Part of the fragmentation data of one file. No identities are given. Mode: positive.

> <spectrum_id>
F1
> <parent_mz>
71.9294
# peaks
42.0354, 3.6
43.9535, 2.8
44.0495, 5.4
44.9925, 3.3
55.0548, 4.6
55.9348, 46.5
55.9570, 18.8
57.0577, 1.5
71.9293, 100.0
//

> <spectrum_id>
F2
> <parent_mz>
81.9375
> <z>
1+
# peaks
41.0394, 70.2
41.0646, 5.0
53.0408, 83.1
53.9374, 21.9
54.9457, 52.8
55.0177, 100.0
64.9772, 49.5
81.9382, 29.1
//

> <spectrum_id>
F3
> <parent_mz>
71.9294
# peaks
42.0342, 17.1
44.0497, 11.8
55.0553, 3.4
55.9349, 53.6
55.9567, 8.3
56.0491, 3.3
57.0575, 9.3
70.0657, 2.0
71.9294, 100.0
//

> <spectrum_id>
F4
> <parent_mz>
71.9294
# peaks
44.0497, 5.7
55.9346, 91.8
56.0492, 5.9
70.0646, 4.0
71.9296, 100.0
//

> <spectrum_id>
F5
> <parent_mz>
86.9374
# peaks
53.9397, 18.2
55.9351, 42.5
56.9425, 43.3
69.9340, 100.0
70.9419, 82.8
86.9369, 13.4
//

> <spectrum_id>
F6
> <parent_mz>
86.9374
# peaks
40.9706, 4.6
53.9401, 11.0
55.9346, 11.6
56.9426, 14.1
57.9328, 3.4
69.9343, 100.0
70.9419, 51.8
86.9357, 6.6
//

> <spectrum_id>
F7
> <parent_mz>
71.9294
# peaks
42.0342, 8.5
44.0138, 1.9
44.0498, 6.3
55.9349, 55.5
55.9553, 3.5
56.0492, 4.1
70.0648, 3.6
71.9296, 100.0
//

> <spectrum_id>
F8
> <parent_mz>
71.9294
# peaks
44.0505, 9.7
53.0383, 3.2
55.0180, 2.5
55.9348, 76.0
55.9569, 8.4
71.9292, 100.0
//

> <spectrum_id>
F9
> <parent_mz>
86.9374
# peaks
44.0488, 3.7
53.9391, 16.1
55.9344, 11.9
56.9424, 28.8
58.9405, 3.4
69.9338, 100.0
70.9417, 63.7
//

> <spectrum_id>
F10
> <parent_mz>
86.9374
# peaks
42.9653, 4.9
53.9388, 6.8
55.9348, 9.6
56.9422, 22.6
58.9416, 3.9
69.9344, 100.0
70.9419, 64.7
86.9375, 6.8
//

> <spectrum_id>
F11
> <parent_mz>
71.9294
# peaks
42.0342, 4.0
44.0501, 6.8
45.0335, 2.0
55.9349, 60.3
55.9566, 5.1
56.0492, 1.9
57.0584, 1.9
71.9292, 100.0
//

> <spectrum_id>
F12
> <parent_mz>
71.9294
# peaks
42.0342, 12.6
43.0551, 2.8
44.0148, 3.5
44.0502, 8.9
55.9351, 77.2
55.9573, 15.8
56.0491, 4.8
57.0579, 4.7
70.0669, 7.8
71.9294, 100.0
//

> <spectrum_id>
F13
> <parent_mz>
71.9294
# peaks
42.0339, 14.3
43.7990, 2.0
43.9530, 2.0
44.0503, 14.6
55.0544, 15.2
55.9348, 61.6
55.9576, 13.0
57.0570, 6.1
71.9295, 100.0
//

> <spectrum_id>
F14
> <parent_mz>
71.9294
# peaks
42.0340, 9.3
44.0498, 15.1
55.0538, 5.1
55.9349, 91.8
55.9565, 8.8
56.0487, 3.0
57.0564, 11.0
69.9373, 4.9
71.9294, 100.0
//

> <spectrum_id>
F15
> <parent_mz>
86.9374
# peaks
40.9699, 5.4
42.9652, 14.1
43.0163, 4.9
44.0477, 6.0
53.9389, 8.2
55.9356, 10.3
56.9431, 10.6
57.9313, 5.1
69.9339, 100.0
70.9417, 84.9
86.9362, 9.3
//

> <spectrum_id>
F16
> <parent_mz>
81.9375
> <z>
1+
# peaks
40.9875, 100.0
55.9326, 41.9
56.0667, 5.9
//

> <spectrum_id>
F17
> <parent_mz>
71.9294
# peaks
42.0342, 12.4
44.0496, 24.2
55.0540, 9.0
55.9347, 54.9
55.9579, 25.3
56.0492, 2.9
57.0575, 20.6
70.0515, 4.5
71.9292, 100.0
//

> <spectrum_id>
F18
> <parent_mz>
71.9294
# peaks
42.0340, 36.0
44.0503, 32.4
55.0552, 13.1
55.9346, 100.0
55.9566, 15.9
56.0497, 14.7
57.0576, 15.6
70.0646, 4.1
71.9292, 97.3
//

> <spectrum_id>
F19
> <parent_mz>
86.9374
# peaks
40.9706, 20.8
42.9655, 38.0
43.0358, 8.1
44.9923, 8.7
53.9400, 9.0
55.9345, 14.2
56.9428, 27.5
57.0580, 5.3
58.9599, 6.7
69.9338, 100.0
69.9907, 3.1
70.9414, 57.3
71.9522, 9.7
86.9358, 7.8
//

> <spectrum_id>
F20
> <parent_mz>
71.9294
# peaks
42.0343, 53.2
43.0557, 2.6
44.0494, 23.5
53.9392, 2.4
55.0519, 6.5
55.9347, 72.7
55.9573, 25.5
56.0493, 11.3
57.0591, 17.2
71.9290, 100.0
//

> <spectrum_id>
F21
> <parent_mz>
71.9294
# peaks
40.3398, 2.7
41.7461, 4.5
42.0340, 18.7
43.9524, 9.0
44.0499, 33.6
45.0320, 3.7
53.9401, 4.8
55.9348, 75.9
55.9575, 21.4
56.0496, 6.2
57.0578, 7.4
70.0641, 8.8
71.9294, 100.0
//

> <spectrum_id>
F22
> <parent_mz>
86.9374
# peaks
40.9708, 9.6
41.0382, 3.4
42.9665, 24.6
43.0539, 6.9
53.9392, 41.7
55.9344, 16.7
56.9417, 19.5
58.9397, 11.6
58.9685, 7.8
69.9336, 100.0
70.9420, 52.4
86.9354, 24.2
//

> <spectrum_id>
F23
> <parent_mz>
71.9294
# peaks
40.1144, 3.0
42.0337, 21.1
43.9510, 8.6
44.0500, 19.2
55.0542, 13.3
55.9347, 96.6
56.0502, 10.1
56.9341, 6.1
57.0587, 14.0
70.0659, 3.5
71.9294, 100.0
//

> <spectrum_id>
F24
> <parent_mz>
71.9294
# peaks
40.1260, 1.7
40.3753, 5.4
42.0341, 21.3
42.0844, 2.2
43.0386, 3.5
44.0493, 22.4
55.0542, 11.3
55.9346, 36.5
55.9577, 11.0
56.0489, 6.1
56.0783, 2.5
56.0948, 1.6
57.0573, 23.5
70.0644, 14.8
71.9294, 100.0
//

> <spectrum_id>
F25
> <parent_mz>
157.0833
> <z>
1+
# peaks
44.9895, 9.7
51.9412, 37.0
52.9484, 100.0
53.9389, 59.2
55.0548, 30.4
55.9349, 20.9
56.9427, 22.8
56.9640, 21.5
67.9344, 26.4
68.9408, 19.1
70.9424, 31.5
71.0114, 5.3
82.9401, 14.5
82.9595, 14.7
83.9282, 8.9
92.9646, 8.5
94.9418, 18.6
94.9669, 9.1
95.0861, 9.5
96.9379, 99.5
100.9310, 14.2
108.9680, 15.0
108.9947, 5.7
120.9533, 72.0
125.8896, 18.5
138.9641, 8.7
143.8569, 15.4
//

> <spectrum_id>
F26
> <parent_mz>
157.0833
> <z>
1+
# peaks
51.9403, 5.3
52.9479, 41.9
53.9388, 66.1
55.0174, 15.7
55.9347, 51.1
56.9424, 9.0
58.0638, 34.8
65.9427, 4.9
66.9666, 23.1
70.9421, 23.8
71.9535, 27.9
72.9365, 20.3
82.9973, 40.8
87.9437, 3.1
92.9676, 46.9
94.9635, 15.6
96.9377, 100.0
96.9547, 41.3
111.0119, 21.8
116.9738, 18.8
120.9490, 4.9
124.9554, 18.2
126.1672, 9.8
138.9502, 41.7
144.8634, 14.4
//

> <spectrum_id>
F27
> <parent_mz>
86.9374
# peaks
41.0388, 24.6
44.9902, 10.1
53.9393, 20.0
55.9349, 25.9
56.9434, 10.7
57.9438, 6.6
58.9385, 9.2
69.9338, 100.0
70.9412, 45.8
86.9368, 35.6
//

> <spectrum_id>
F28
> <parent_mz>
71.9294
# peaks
42.0339, 28.1
44.0506, 52.7
55.0537, 13.8
55.9350, 100.0
55.9563, 16.5
56.0497, 32.4
57.0583, 54.0
71.9297, 97.5
//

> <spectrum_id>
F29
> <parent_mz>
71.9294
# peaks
42.0342, 48.5
43.9525, 6.1
44.0505, 53.9
55.0526, 3.3
55.9348, 98.3
55.9561, 11.1
57.0576, 21.6
71.9291, 100.0
//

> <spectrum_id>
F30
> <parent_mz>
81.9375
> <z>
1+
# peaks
40.9866, 7.9
67.0403, 60.5
67.0533, 46.4
79.9401, 100.0
//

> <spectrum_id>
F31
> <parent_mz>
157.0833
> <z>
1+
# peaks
42.0423, 44.2
50.9537, 12.4
51.9408, 100.0
52.9478, 31.2
53.9383, 12.4
56.9638, 39.0
56.9867, 3.4
66.9662, 17.8
70.9420, 34.5
72.9878, 33.4
80.9580, 19.5
82.9394, 14.2
83.9311, 21.6
94.9630, 19.9
96.9378, 97.9
96.9691, 3.3
97.9544, 6.9
100.9228, 3.9
108.9492, 13.5
112.9671, 44.5
115.9578, 15.0
120.9487, 7.7
124.9560, 24.3
138.9472, 5.7
//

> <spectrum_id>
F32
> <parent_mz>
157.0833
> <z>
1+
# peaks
51.9403, 12.8
52.9482, 100.0
53.9378, 21.7
55.0532, 7.0
70.9417, 26.0
72.9339, 14.3
72.9860, 67.5
73.0266, 15.2
83.9291, 86.3
84.0578, 5.2
87.9282, 10.0
92.9638, 3.3
94.9445, 24.3
94.9623, 15.8
95.9992, 10.4
96.9389, 7.7
97.9657, 16.1
100.9318, 38.5
115.9581, 37.2
122.8996, 11.6
124.9542, 10.4
125.8876, 14.1
138.9494, 35.8
//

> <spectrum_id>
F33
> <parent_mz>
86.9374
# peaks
40.9689, 4.4
41.0402, 11.2
43.0174, 5.8
43.0537, 3.3
53.9394, 25.6
57.9337, 4.3
58.9389, 11.8
58.9602, 5.0
69.9337, 100.0
70.9411, 52.0
86.9380, 10.0
//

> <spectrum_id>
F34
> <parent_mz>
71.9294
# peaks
42.0337, 26.0
43.9520, 7.7
44.0136, 9.8
44.0497, 17.3
55.0543, 14.9
55.9352, 49.8
55.9571, 11.2
56.0500, 13.0
56.3015, 1.7
57.2987, 2.1
58.0649, 7.0
70.0649, 14.8
71.9293, 100.0
//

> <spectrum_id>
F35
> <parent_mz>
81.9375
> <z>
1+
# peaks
40.9487, 27.9
40.9873, 91.6
41.0383, 32.0
49.9870, 23.5
51.0236, 75.6
51.0519, 4.3
54.0458, 100.0
54.0720, 8.3
55.9342, 13.3
79.9407, 29.1
//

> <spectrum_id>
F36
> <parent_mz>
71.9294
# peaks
42.0342, 41.0
44.0502, 9.3
53.0390, 2.8
54.0339, 9.3
55.0540, 16.2
55.9344, 77.2
55.9556, 6.4
56.0491, 5.2
57.0584, 21.2
71.9290, 100.0
//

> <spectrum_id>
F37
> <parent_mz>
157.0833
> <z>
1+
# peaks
51.9389, 8.1
52.9477, 57.5
53.9387, 26.2
55.0177, 16.0
55.9353, 12.0
56.9424, 61.6
67.9344, 3.6
69.9329, 16.7
70.9419, 54.1
71.9283, 27.2
71.9504, 7.8
83.9310, 100.0
93.9727, 8.8
96.9376, 73.0
96.9589, 15.1
100.9302, 26.2
116.9773, 46.4
126.9361, 44.0
129.0437, 15.1
138.9495, 42.5
//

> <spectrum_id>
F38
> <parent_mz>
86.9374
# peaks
43.0184, 13.1
55.9342, 10.5
56.9419, 12.7
57.0539, 5.2
58.9525, 9.3
69.9340, 100.0
70.9419, 40.4
86.9365, 9.8
//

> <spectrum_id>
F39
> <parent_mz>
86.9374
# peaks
42.9663, 5.5
44.9921, 11.8
53.9397, 23.2
55.9330, 6.3
57.9311, 5.1
69.9342, 100.0
70.9424, 43.4
86.9354, 3.7
//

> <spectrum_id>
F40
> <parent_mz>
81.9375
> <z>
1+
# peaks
53.0370, 48.7
55.9344, 46.9
67.0408, 100.0
67.0660, 6.5
//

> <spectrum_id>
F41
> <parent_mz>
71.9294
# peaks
40.1853, 3.6
41.4656, 3.1
42.0343, 22.9
44.0502, 36.5
45.5087, 2.5
55.9352, 83.3
57.0574, 20.2
71.9294, 100.0
//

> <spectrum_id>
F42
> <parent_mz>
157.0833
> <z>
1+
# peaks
44.0497, 36.5
51.9399, 26.1
52.9483, 73.9
53.9391, 100.0
69.9334, 34.3
70.9402, 47.2
71.0157, 12.7
72.9368, 27.1
72.9872, 32.5
80.9428, 30.8
80.9655, 3.4
83.9295, 6.1
84.9461, 37.5
85.9454, 21.9
87.9443, 40.9
94.9610, 15.9
96.9379, 67.4
97.0936, 7.2
100.9341, 8.5
116.9776, 20.1
120.9562, 9.6
127.0526, 26.4
128.0607, 25.4
132.9029, 9.4
//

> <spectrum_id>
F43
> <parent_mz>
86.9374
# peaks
42.9652, 8.6
43.0188, 10.4
55.9350, 7.1
56.0497, 8.6
56.9431, 5.7
69.9341, 100.0
69.9642, 3.2
70.9420, 20.4
86.9357, 14.5
//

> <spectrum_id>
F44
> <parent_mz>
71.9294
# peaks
42.0341, 69.5
44.0493, 20.3
54.0333, 4.4
55.0418, 7.3
55.0545, 32.3
55.9349, 78.9
56.0491, 11.2
57.0579, 25.4
71.9295, 100.0
//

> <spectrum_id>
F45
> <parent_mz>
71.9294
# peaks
40.2253, 3.2
42.0341, 38.5
44.0508, 28.3
44.4806, 3.1
55.0544, 13.1
55.9346, 72.9
55.9575, 26.7
56.8826, 5.5
57.0573, 37.4
57.0839, 2.2
57.1083, 2.6
71.9294, 100.0
//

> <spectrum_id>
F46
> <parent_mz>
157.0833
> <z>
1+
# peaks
40.9689, 15.3
51.9403, 9.2
52.9479, 100.0
52.9680, 4.1
53.9392, 95.9
56.9418, 39.6
57.0127, 23.8
72.9836, 27.5
73.9369, 23.3
83.9297, 4.6
87.9426, 12.5
96.9382, 25.9
96.9565, 44.5
97.9490, 42.3
108.9481, 21.4
114.9300, 22.7
120.9529, 78.4
120.9837, 3.7
138.9519, 40.0
//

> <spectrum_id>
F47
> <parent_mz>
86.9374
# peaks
41.0388, 27.3
42.9654, 11.6
44.9619, 11.2
44.9926, 14.7
56.9424, 13.1
68.9817, 15.7
69.9335, 100.0
70.9419, 50.8
//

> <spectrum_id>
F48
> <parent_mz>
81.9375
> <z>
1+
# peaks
40.9876, 100.0
41.0171, 4.5
41.0379, 15.0
54.0411, 75.4
55.9345, 54.1
61.9594, 82.3
67.0412, 64.6
//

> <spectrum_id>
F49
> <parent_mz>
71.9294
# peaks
41.0389, 22.4
42.0347, 67.8
44.0501, 71.0
44.1466, 2.4
55.0548, 27.1
55.9341, 58.3
56.0491, 46.3
57.0570, 29.3
57.2368, 2.5
71.9289, 100.0
//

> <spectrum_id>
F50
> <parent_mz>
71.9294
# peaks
41.6393, 3.4
42.0344, 22.2
44.0493, 63.3
55.0545, 18.3
55.9349, 57.4
56.0504, 13.3
57.0566, 21.2
71.9298, 100.0
//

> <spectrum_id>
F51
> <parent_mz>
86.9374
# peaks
42.9673, 24.0
53.9390, 5.1
55.9344, 20.8
56.9423, 9.2
58.9411, 7.7
69.9344, 100.0
70.9410, 59.7
86.9363, 10.1
//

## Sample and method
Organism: Homo sapiens
MS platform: 6545 Q-TOF LC/MS
Data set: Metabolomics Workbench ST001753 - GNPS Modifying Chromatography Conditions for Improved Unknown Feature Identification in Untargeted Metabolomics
